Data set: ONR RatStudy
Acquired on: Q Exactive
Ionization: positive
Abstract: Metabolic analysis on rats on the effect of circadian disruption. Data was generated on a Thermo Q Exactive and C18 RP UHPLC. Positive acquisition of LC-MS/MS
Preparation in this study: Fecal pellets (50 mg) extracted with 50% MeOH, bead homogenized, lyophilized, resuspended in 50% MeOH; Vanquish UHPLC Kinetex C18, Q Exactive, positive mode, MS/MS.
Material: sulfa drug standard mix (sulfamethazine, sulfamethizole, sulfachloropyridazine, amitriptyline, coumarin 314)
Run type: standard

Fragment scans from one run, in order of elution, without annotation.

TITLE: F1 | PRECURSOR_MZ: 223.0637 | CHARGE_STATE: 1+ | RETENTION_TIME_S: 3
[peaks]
* 58.0656 7%
* 96.9378 2%
* 102.9482 5%
* 113.9638 8%
* 114.9482 7%
* 119.0491 6%
* 131.9743 3%
* 132.9587 9%
* 137.9641 21%
* 141.9586 8%
* 149.0233 8%
* 153.9592 10%
* 153.9800 3%
* 155.9748 93%
* 156.9827 38%
* 159.9459 13%
* 159.9685 6%
* 163.0387 4%
* 165.0550 2%
* 174.9933 18%
* 175.9618 2%
* 177.9564 61%
* 178.1229 4%
* 182.9619 11%
* 193.0035 2%
* 198.9787 3%
* 200.9723 100%
* 223.0629 4%

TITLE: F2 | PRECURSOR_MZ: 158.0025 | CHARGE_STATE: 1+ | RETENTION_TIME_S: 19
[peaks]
* 55.9349 11%
* 69.0703 4%
* 70.9421 3%
* 78.9973 8%
* 79.0214 24%
* 84.9598 17%
* 88.9685 4%
* 90.9478 3%
* 97.0077 33%
* 102.0914 3%
* 102.9703 4%
* 106.9920 52%
* 107.9503 3%
* 111.0806 3%
* 111.9684 21%
* 115.9640 8%
* 117.9594 4%
* 125.0025 100%
* 125.9611 3%
* 128.9507 17%
* 129.9788 7%
* 130.9823 4%
* 133.9748 3%
* 135.9454 8%
* 144.9973 3%
* 146.9613 9%
* 153.9560 5%
* 158.0030 3%

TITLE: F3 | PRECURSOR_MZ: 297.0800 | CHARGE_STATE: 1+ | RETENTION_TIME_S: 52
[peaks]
* 80.0547 15%
* 84.9600 34%
* 96.9457 16%
* 106.9117 17%
* 210.0552 70%
* 228.9108 22%
* 232.9279 100%
* 238.7820 16%
* 244.8854 63%
* 250.9381 32%
* 256.9088 19%
* 266.9991 28%
* 272.8810 17%
* 274.9106 22%
* 283.0303 40%

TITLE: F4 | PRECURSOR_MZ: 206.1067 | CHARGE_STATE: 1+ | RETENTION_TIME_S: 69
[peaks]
* 73.0652 5%
* 128.9509 4%
* 149.0237 3%
* 163.9404 8%
* 176.1070 10%
* 177.1105 100%
* 178.1136 7%
* 181.9514 4%
* 206.1073 59%

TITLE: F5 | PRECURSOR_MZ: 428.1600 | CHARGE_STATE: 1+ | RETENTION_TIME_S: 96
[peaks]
* 57.0703 3%
* 64.9919 4%
* 71.0860 3%
* 73.0288 4%
* 89.0597 4%
* 91.0572 5%
* 93.8951 3%
* 127.9203 3%
* 158.8670 4%
* 163.0522 4%
* 177.0783 9%
* 178.0865 100%
* 179.0897 15%
* 193.1099 8%
* 203.1274 20%
* 209.1043 5%
* 210.1116 5%
* 254.3124 4%
* 262.7319 4%
* 362.7341 4%
* 366.1555 5%
* 395.8782 4%

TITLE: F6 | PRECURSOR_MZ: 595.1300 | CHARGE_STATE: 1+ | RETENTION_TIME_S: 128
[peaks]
* 73.0286 2%
* 89.0598 3%
* 91.0572 2%
* 133.0858 2%
* 164.1062 1%
* 211.7668 1%
* 237.1115 3%
* 270.2784 1%
* 272.0904 2%
* 290.1025 4%
* 296.8084 1%
* 317.0466 100%
* 318.0492 13%
* 318.1282 4%
* 335.0484 2%
* 353.0564 2%
* 375.6753 1%
* 382.2773 1%
* 485.3016 12%
* 486.3066 2%

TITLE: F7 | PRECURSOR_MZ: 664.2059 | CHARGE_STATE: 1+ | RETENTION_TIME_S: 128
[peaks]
* 137.0209 5%
* 164.1064 2%
* 188.1068 4%
* 191.0313 3%
* 207.0265 18%
* 208.0300 1%
* 210.0889 100%
* 211.0924 11%
* 228.0996 79%
* 229.1027 8%
* 234.0891 1%
* 278.0789 1%
* 296.0879 2%
* 301.0723 5%
* 324.1206 10%
* 325.1235 2%
* 340.0795 3%
* 342.1317 18%
* 343.1352 3%
* 368.1105 18%
* 369.1147 3%
* 386.1211 82%
* 387.1245 16%

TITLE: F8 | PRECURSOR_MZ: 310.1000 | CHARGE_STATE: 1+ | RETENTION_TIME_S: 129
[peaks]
* 210.0551 5%
* 210.0916 2%
* 213.1135 10%
* 214.0985 3%
* 214.1212 20%
* 238.0863 100%
* 239.0898 16%
* 282.0756 57%
* 283.0789 11%
* 293.0135 2%

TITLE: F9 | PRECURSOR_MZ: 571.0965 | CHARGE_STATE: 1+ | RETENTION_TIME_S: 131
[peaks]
* 146.0688 3%
* 226.0257 2%
* 293.0133 17%
* 294.0160 2%
* 301.0723 100%
* 302.0750 13%

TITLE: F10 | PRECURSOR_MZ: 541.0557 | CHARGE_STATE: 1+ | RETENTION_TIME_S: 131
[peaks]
* 68.0498 1%
* 92.0494 8%
* 108.0444 15%
* 116.0276 4%
* 156.0114 100%
* 157.0150 6%
* 271.0315 65%
* 272.0339 8%

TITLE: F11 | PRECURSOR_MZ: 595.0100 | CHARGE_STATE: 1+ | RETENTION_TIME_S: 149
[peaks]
* 73.0286 2%
* 89.0597 2%
* 307.0020 32%
* 308.0046 19%
* 308.9988 100%
* 310.0014 30%
* 310.9955 10%

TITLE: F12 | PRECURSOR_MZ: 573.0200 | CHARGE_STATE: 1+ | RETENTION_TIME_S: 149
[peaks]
* 68.0499 3%
* 73.0287 2%
* 89.0597 3%
* 92.0494 8%
* 93.0527 2%
* 108.0444 20%
* 109.0475 3%
* 132.0137 2%
* 133.0860 2%
* 156.0114 100%
* 157.0150 21%
* 158.0069 16%
* 285.0203 12%
* 286.0237 10%
* 287.0172 49%
* 288.0199 14%
* 289.0137 5%

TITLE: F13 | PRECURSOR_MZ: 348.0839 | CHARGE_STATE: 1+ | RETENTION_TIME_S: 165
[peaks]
* 115.9069 4%
* 192.1061 5%
* 215.0900 7%
* 215.1816 4%
* 225.7417 4%
* 230.0815 7%
* 231.0394 5%
* 244.9501 5%
* 257.1011 5%
* 301.0898 43%
* 302.0996 24%
* 303.1051 4%
* 310.0740 5%
* 348.0850 100%

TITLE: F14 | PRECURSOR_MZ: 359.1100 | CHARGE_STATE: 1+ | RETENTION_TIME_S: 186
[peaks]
* 120.0912 5%
* 127.8284 5%
* 148.9767 9%
* 164.9833 10%
* 208.9821 7%
* 222.9955 6%
* 275.0632 22%
* 293.0735 70%
* 298.1574 7%
* 314.0656 11%
* 332.0765 40%
* 359.1069 100%

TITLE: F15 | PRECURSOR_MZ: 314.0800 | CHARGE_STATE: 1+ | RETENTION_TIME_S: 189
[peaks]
* 65.0389 2%
* 68.0498 4%
* 92.0495 25%
* 93.0524 4%
* 93.0576 1%
* 108.0444 48%
* 109.0478 9%
* 110.0499 2%
* 110.0597 3%
* 127.0501 3%
* 154.0610 4%
* 155.0689 7%
* 156.0114 12%
* 156.0769 100%
* 157.0150 9%
* 157.0810 17%
* 158.0069 79%
* 158.0815 11%
* 159.0104 7%
* 173.0585 3%
* 219.0259 2%
* 220.0182 13%
* 221.0210 1%
* 230.0796 4%
* 245.1032 23%
* 246.1063 5%
* 247.1082 6%
* 314.0797 28%

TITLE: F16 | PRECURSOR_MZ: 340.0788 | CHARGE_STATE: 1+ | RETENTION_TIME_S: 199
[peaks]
* 80.9480 10%
* 168.9829 5%
* 296.1259 37%
* 315.8854 8%
* 320.1946 6%
* 340.0788 100%

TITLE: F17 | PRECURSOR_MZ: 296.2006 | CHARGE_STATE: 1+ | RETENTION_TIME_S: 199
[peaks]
* 50.9421 2%
* 58.0657 53%
* 69.9468 2%
* 80.9481 3%
* 81.0696 3%
* 84.9599 11%
* 90.9769 3%
* 95.1315 3%
* 105.0700 3%
* 155.0691 5%
* 158.9276 4%
* 176.9382 6%
* 186.9230 9%
* 198.0759 3%
* 204.9334 16%
* 214.9170 17%
* 222.9443 4%
* 232.9281 100%
* 250.9388 64%
* 274.0790 4%
* 278.1892 3%
* 296.2008 54%

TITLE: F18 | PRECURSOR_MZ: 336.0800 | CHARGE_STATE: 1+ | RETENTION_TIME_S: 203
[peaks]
* 80.9482 8%
* 97.9327 6%
* 246.8851 7%
* 336.0842 100%

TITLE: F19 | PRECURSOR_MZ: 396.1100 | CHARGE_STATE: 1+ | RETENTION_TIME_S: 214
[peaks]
* 89.9854 5%
* 111.0902 4%
* 124.9236 4%
* 140.9698 5%
* 151.8619 6%
* 180.0330 20%
* 204.0326 100%
* 220.0276 86%
* 267.9940 71%
* 396.1067 91%

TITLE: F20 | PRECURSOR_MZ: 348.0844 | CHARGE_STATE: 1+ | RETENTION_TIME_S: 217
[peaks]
* 54.9906 5%
* 80.9479 10%
* 96.8539 6%
* 98.9477 7%
* 115.8644 7%
* 141.1410 7%
* 149.0228 14%
* 348.0836 100%

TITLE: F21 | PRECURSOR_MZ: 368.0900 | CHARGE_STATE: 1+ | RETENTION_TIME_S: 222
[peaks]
* 70.0968 2%
* 90.8716 2%
* 90.9770 20%
* 101.0598 27%
* 189.8798 3%
* 192.8921 3%
* 220.9357 5%
* 368.0893 100%

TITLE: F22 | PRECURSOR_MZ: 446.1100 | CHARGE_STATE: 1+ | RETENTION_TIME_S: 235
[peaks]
* 57.0704 5%
* 58.0391 4%
* 59.0090 4%
* 71.0858 6%
* 73.0472 11%
* 90.9771 5%
* 91.0574 58%
* 128.9530 5%
* 149.0236 37%
* 167.0553 29%
* 215.1170 7%
* 253.1339 100%
* 254.1374 22%
* 269.1289 11%
* 285.0914 6%
* 285.1231 21%
* 359.0279 26%
* 360.0302 6%
* 401.4068 6%

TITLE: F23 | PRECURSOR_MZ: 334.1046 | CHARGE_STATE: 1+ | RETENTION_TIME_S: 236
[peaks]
* 52.9059 5%
* 108.1251 8%
* 288.1216 12%
* 334.1060 100%

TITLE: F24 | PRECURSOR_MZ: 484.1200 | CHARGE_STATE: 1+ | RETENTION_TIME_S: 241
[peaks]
* 56.8969 5%
* 59.0496 85%
* 60.9428 4%
* 80.8901 5%
* 90.9768 7%
* 104.0298 5%
* 178.8116 5%
* 188.1075 7%
* 202.1228 10%
* 215.0767 5%
* 257.2881 6%
* 276.2025 6%
* 291.1487 56%
* 292.1557 41%
* 323.1389 73%
* 324.1439 36%
* 352.8911 6%
* 359.9912 6%
* 440.2458 6%
* 481.5396 6%
* 484.1202 100%

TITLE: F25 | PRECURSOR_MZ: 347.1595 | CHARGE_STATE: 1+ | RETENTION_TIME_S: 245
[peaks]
* 80.9482 2%
* 90.9767 2%
* 256.0605 47%
* 257.0638 9%
* 274.0708 100%
* 275.0738 16%
* 279.0897 3%
* 297.1004 5%
* 302.1024 10%
* 303.1061 2%

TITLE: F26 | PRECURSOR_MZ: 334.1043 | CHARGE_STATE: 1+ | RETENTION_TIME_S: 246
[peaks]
* 59.0287 4%
* 203.8217 4%
* 243.1374 5%
* 334.1046 100%

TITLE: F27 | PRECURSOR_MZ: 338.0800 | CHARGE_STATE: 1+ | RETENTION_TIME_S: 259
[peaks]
* 97.1009 56%
* 121.1007 56%
* 232.9283 62%
* 274.8634 71%
* 314.8865 67%
* 319.0964 100%

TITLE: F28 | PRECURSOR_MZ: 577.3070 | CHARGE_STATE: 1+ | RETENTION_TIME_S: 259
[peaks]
* 89.0599 5%
* 91.0542 5%
* 105.0698 9%
* 117.0701 5%
* 133.0857 2%
* 193.1098 2%
* 233.1326 15%
* 278.1900 100%
* 279.1939 20%
* 297.2865 2%
* 476.3744 2%

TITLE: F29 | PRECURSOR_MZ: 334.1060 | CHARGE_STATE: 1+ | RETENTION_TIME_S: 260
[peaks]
* 61.9918 3%
* 83.0446 3%
* 149.0230 4%
* 287.1108 17%
* 334.1053 100%

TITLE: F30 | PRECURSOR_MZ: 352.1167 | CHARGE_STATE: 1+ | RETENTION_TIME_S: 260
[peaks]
* 60.0092 4%
* 74.9027 5%
* 86.1184 5%
* 88.9961 5%
* 90.9766 22%
* 124.0869 6%
* 141.9017 4%
* 177.9462 6%
* 230.1401 59%
* 255.7956 5%
* 334.1052 10%
* 352.1158 100%

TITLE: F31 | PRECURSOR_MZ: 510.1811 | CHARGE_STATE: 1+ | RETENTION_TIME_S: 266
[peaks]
* 51.0396 4%
* 58.0374 4%
* 90.9768 8%
* 144.1359 6%
* 189.9349 4%
* 200.1075 7%
* 264.7679 5%
* 277.1316 8%
* 291.1489 49%
* 292.1565 100%
* 293.1615 11%
* 307.1124 5%
* 323.1421 17%
* 326.7314 5%
* 510.1813 84%

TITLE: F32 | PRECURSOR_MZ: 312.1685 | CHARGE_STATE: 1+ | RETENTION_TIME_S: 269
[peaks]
* 71.0858 2%
* 84.9599 20%
* 90.9767 3%
* 95.0854 2%
* 107.0605 4%
* 124.0865 4%
* 148.0870 8%
* 174.9001 16%
* 189.1138 8%
* 192.9105 23%
* 210.0916 7%
* 210.9217 4%
* 220.9051 20%
* 230.1401 2%
* 230.8899 8%
* 238.9166 9%
* 246.9065 2%
* 248.9003 67%
* 266.0810 100%
* 266.9111 37%
* 267.0844 20%
* 267.1128 28%
* 268.1148 3%
* 271.9170 2%
* 284.0914 75%
* 284.1227 3%
* 285.0941 15%
* 288.9261 2%

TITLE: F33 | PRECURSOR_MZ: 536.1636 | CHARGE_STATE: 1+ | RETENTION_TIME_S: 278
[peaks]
* 73.0473 4%
* 91.0574 16%
* 96.0419 4%
* 149.0448 8%
* 167.0559 42%
* 192.8148 4%
* 223.0635 5%
* 281.0517 16%
* 284.0141 5%
* 299.0611 100%
* 300.0606 24%
* 344.9750 20%
* 415.0352 10%
* 434.9608 5%

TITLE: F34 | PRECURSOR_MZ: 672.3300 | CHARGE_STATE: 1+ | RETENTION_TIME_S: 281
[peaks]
* 268.0966 100%
* 269.0998 15%
* 286.1070 39%
* 287.1102 6%
* 314.1380 45%
* 315.1412 8%

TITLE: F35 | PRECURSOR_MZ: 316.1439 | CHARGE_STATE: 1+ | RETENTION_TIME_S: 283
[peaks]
* 213.1103 1%
* 268.0966 14%
* 269.0998 100%
* 270.1024 15%
* 271.1050 2%
* 286.1066 3%
* 287.1102 19%
* 288.1123 3%

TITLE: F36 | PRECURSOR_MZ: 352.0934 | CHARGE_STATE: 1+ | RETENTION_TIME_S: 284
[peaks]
* 57.0702 1%
* 90.9763 2%
* 124.0862 1%
* 148.0860 1%
* 179.2267 1%
* 230.1400 10%
* 268.0959 7%
* 286.1060 1%
* 305.0800 7%
* 314.0832 4%
* 316.0838 2%
* 319.0971 11%
* 328.1010 8%
* 333.1117 46%
* 334.1015 3%
* 335.1061 1%
* 341.1094 1%
* 342.0766 1%
* 342.1179 22%
* 352.0922 100%

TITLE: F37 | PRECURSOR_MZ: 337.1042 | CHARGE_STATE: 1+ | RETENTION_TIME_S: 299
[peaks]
* 336.1207 10%
* 337.1041 100%

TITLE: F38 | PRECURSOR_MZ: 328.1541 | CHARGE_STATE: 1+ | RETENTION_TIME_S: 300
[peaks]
* 57.0703 2%
* 67.0547 2%
* 69.0700 2%
* 77.0053 2%
* 89.0596 3%
* 95.0158 4%
* 95.0856 3%
* 98.9842 64%
* 166.8948 2%
* 173.1475 2%
* 174.9922 9%
* 187.1141 2%
* 208.8821 3%
* 226.8934 8%
* 236.1915 2%
* 236.8779 3%
* 264.8727 10%
* 268.0964 100%
* 268.1242 4%
* 269.1012 19%
* 282.1123 3%
* 282.8833 7%
* 286.1070 53%
* 287.1099 10%
* 310.3090 2%

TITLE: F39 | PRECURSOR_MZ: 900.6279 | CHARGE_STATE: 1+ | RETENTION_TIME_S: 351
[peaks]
* 59.9684 3%
* 73.0472 4%
* 81.0702 4%
* 91.0575 7%
* 95.0852 4%
* 106.9491 4%
* 109.1009 5%
* 133.1030 5%
* 147.1198 18%
* 213.0076 7%
* 214.9855 8%
* 229.0014 56%
* 240.9823 6%
* 247.0121 6%
* 254.9640 9%
* 254.9988 7%
* 268.9763 5%
* 281.1053 15%
* 283.0839 8%
* 294.8941 4%
* 325.0757 20%
* 327.0923 5%
* 410.1759 5%
* 433.2984 100%
* 434.2995 23%
* 509.2962 4%
* 603.5428 5%
* 661.1588 5%

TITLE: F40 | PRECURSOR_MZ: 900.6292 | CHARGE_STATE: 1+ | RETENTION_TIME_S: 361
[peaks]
* 91.0573 19%
* 147.1200 15%
* 197.0113 4%
* 213.0067 13%
* 214.9859 22%
* 217.1996 6%
* 229.0011 49%
* 240.9829 7%
* 247.0138 4%
* 254.9625 10%
* 254.9991 7%
* 256.9753 4%
* 267.0889 6%
* 281.1051 6%
* 283.0842 6%
* 297.1010 6%
* 299.0798 5%
* 325.0758 13%
* 326.0784 5%
* 339.0925 6%
* 409.1700 5%
* 411.1892 5%
* 433.2982 100%
* 434.2964 24%
* 493.2640 6%
* 509.2975 6%
* 540.3133 4%
* 720.2739 3%

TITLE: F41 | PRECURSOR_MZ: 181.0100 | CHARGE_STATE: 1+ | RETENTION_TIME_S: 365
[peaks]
* 57.9355 2%
* 59.0498 1%
* 70.9423 1%
* 73.0651 3%
* 89.0598 3%
* 98.0601 2%
* 98.9613 10%
* 107.0705 2%
* 111.9684 7%
* 116.9719 100%
* 117.0910 3%
* 117.9801 2%
* 121.0760 3%
* 122.0713 2%
* 123.0549 1%
* 123.0803 2%
* 125.9723 3%
* 129.9790 2%
* 136.0866 3%
* 138.1031 2%
* 139.0976 3%
* 139.9878 91%
* 140.0814 3%
* 140.9960 17%
* 141.0660 3%
* 148.9616 2%
* 164.0823 14%

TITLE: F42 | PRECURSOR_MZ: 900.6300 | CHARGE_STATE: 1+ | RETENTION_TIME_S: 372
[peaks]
* 91.0574 10%
* 105.0731 4%
* 147.1201 23%
* 197.0124 8%
* 213.0062 15%
* 214.9858 18%
* 217.1985 3%
* 229.0015 58%
* 230.0021 4%
* 232.9961 9%
* 240.9844 4%
* 247.0124 11%
* 254.9630 10%
* 254.9987 4%
* 267.0899 13%
* 268.9778 4%
* 281.1054 16%
* 283.0846 11%
* 297.0999 8%
* 299.0789 8%
* 307.2117 4%
* 325.0775 11%
* 339.0944 11%
* 423.1888 4%
* 433.2984 100%
* 434.3009 30%
* 493.2627 4%
* 579.3731 4%

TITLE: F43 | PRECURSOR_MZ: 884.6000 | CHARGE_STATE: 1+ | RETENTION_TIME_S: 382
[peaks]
* 91.0574 23%
* 105.0730 7%
* 133.1045 6%
* 147.1198 33%
* 197.0119 6%
* 213.0068 16%
* 214.9859 27%
* 217.1987 6%
* 229.0015 63%
* 230.0021 9%
* 232.9957 7%
* 240.9837 7%
* 247.0116 10%
* 254.9625 22%
* 254.9993 9%
* 267.0910 8%
* 276.9367 5%
* 281.1045 16%
* 283.0840 7%
* 299.0768 5%
* 325.0783 17%
* 339.0960 7%
* 409.1747 7%
* 433.2992 100%
* 434.3033 39%
* 435.3000 10%
* 509.2960 6%
* 768.5573 5%

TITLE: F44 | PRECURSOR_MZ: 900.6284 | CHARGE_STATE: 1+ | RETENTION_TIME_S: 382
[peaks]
* 91.0576 15%
* 147.1199 23%
* 197.0115 8%
* 213.0062 12%
* 214.9855 17%
* 229.0018 52%
* 230.0019 6%
* 232.9975 4%
* 240.9832 7%
* 247.0120 9%
* 254.9636 13%
* 254.9987 8%
* 267.0898 12%
* 268.9778 6%
* 281.1044 18%
* 283.0845 9%
* 297.0995 7%
* 299.0795 6%
* 307.2110 6%
* 325.0784 15%
* 339.0932 10%
* 409.1724 8%
* 433.2987 100%
* 434.3001 30%
* 447.3459 7%
* 493.2673 6%
* 509.2952 9%
* 579.3718 11%

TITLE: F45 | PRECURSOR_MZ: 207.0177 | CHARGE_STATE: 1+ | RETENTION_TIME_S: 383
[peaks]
* 56.0716 2%
* 59.0497 12%
* 73.0651 75%
* 85.1159 2%
* 88.0393 2%
* 115.9641 100%
* 116.0534 3%
* 124.0870 10%
* 131.1066 2%
* 133.9746 22%
* 136.8703 2%
* 148.0867 4%
* 149.0706 7%
* 156.9908 7%
* 165.1132 20%
* 165.9912 11%
* 166.0977 10%
* 182.9528 2%
* 184.0017 18%
* 191.1432 3%
* 202.0507 2%

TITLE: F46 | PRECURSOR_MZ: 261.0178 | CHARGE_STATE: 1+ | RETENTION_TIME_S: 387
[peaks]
* 148.9538 5%
* 152.9850 9%
* 170.9953 10%
* 176.0002 55%
* 185.1143 5%
* 194.0113 100%
* 195.0123 5%
* 238.0015 36%

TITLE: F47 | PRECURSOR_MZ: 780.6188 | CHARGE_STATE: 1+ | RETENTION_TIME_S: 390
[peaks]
* 57.0703 5%
* 83.9718 4%
* 95.0858 5%
* 197.0113 9%
* 198.9912 4%
* 213.0068 24%
* 214.9861 33%
* 229.0013 71%
* 230.0025 5%
* 230.9795 5%
* 232.9965 9%
* 240.9838 10%
* 247.0122 18%
* 254.9625 17%
* 267.0905 6%
* 268.9778 6%
* 281.1054 10%
* 283.0849 7%
* 297.1003 7%
* 299.0771 5%
* 316.2504 6%
* 428.4348 5%
* 433.2977 100%
* 434.2995 30%
* 543.9035 5%
* 571.3156 5%
* 601.4874 62%
* 602.4889 36%

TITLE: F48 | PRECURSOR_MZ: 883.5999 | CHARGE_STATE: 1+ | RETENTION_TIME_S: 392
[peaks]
* 73.0472 6%
* 91.0575 17%
* 105.0733 5%
* 147.1203 24%
* 171.0144 4%
* 197.0123 4%
* 213.0069 14%
* 214.9857 14%
* 217.1979 5%
* 229.0012 66%
* 230.9803 5%
* 240.9827 12%
* 247.0121 6%
* 254.9628 14%
* 254.9987 13%
* 256.9788 5%
* 267.0891 7%
* 281.1049 7%
* 283.0851 5%
* 299.0795 7%
* 325.0775 12%
* 339.0935 4%
* 409.1710 5%
* 423.1875 5%
* 433.2989 100%
* 434.3001 35%
* 493.2635 5%
* 509.2971 6%

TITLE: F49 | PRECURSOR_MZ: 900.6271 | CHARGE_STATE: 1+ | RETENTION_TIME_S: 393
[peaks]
* 91.0574 11%
* 147.1199 20%
* 197.0113 7%
* 198.9908 5%
* 213.0063 13%
* 214.9857 18%
* 217.1987 6%
* 229.0014 56%
* 230.0010 8%
* 240.9838 9%
* 247.0115 12%
* 254.9626 12%
* 254.9990 9%
* 256.9784 6%
* 267.0888 11%
* 281.1041 14%
* 283.0841 9%
* 297.0999 10%
* 299.0790 8%
* 307.2113 6%
* 325.0767 16%
* 339.0926 6%
* 409.1730 11%
* 433.2984 100%
* 434.2999 23%
* 447.3493 5%
* 509.2938 5%
* 579.3716 9%

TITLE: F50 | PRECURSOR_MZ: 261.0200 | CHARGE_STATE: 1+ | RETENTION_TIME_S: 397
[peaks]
* 121.9663 6%
* 152.9845 15%
* 170.9951 15%
* 176.0006 50%
* 178.9862 3%
* 194.0110 100%
* 195.0144 4%
* 217.0272 6%
* 219.9905 4%
* 235.8587 3%
* 238.0018 26%
* 239.0036 4%

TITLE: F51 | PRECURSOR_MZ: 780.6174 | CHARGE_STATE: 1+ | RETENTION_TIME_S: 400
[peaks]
* 59.0496 11%
* 68.0362 5%
* 95.0851 5%
* 153.8442 7%
* 197.0110 13%
* 198.9913 6%
* 213.0060 31%
* 214.9850 37%
* 222.1900 5%
* 229.0015 100%
* 230.0022 11%
* 231.9151 5%
* 232.9962 6%
* 247.0115 22%
* 254.9627 23%
* 254.9999 11%
* 267.0893 11%
* 273.3423 6%
* 281.1049 29%
* 283.0849 9%
* 297.1009 11%
* 299.0790 12%
* 325.0782 10%
* 433.2978 81%
* 434.2984 24%
* 552.6249 6%
* 601.4842 58%
* 602.4886 26%
